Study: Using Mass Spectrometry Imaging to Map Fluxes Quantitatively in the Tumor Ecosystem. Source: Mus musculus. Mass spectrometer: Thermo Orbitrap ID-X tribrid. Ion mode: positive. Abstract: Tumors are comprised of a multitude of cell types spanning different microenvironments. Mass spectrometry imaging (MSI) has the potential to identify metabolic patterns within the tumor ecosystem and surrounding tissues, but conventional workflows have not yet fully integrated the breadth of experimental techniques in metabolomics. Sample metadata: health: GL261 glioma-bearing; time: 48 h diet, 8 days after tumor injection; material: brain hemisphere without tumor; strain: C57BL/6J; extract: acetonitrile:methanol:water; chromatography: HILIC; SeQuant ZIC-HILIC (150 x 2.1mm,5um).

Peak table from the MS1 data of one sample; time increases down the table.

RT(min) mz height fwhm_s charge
3.85 98.984 7.6e3 17 -
3.85 226.180 5.3e3 31 -
3.85 90.055 4.2e3 8 -
3.85 180.102 4.2e3 15 -
3.85 255.108 4.1e3 15 -
3.85 74.060 2.6e3 10 -
3.88 127.073 5.4e4 38 -
3.88 262.160 2.7e4 13 -
3.88 157.058 1.9e4 8 -
3.88 88.112 1.2e4 30 -
3.88 155.010 9.0e3 10 -
3.88 158.020 6.7e3 8 -
3.88 737.579 6.5e3 21 -
3.88 197.058 6.5e3 10 -
3.88 172.116 6.2e3 17 -
3.88 88.076 6.2e3 12 -
3.88 192.050 5.3e3 12 -
3.88 145.985 4.3e3 29 -
3.88 72.081 3.9e3 60 -
3.91 132.100 7.0e4 8 -
3.91 263.168 3.4e4 19 -
3.91 133.104 2.0e4 15 -
3.91 657.234 1.2e4 13 -
3.91 98.984 1.0e4 22 -
3.91 116.037 7.3e3 19 -
3.91 123.080 7.0e3 21 -
3.91 103.075 6.9e3 11 -
3.91 153.040 5.7e3 8 -
3.91 617.180 5.1e3 34 -
3.98 688.156 3.2e4 11 -
4.01 213.098 7.6e4 26 -
4.01 104.037 7.0e4 77 -
4.01 788.615 6.3e4 9 -
4.01 119.083 5.4e4 11 -
4.01 80.049 5.1e4 38 -
4.01 836.543 5.1e4 7 -
4.01 214.091 4.7e4 19 -
4.01 190.107 4.5e4 31 -
4.01 85.027 4.2e4 13 -
4.01 810.600 3.6e4 13 -
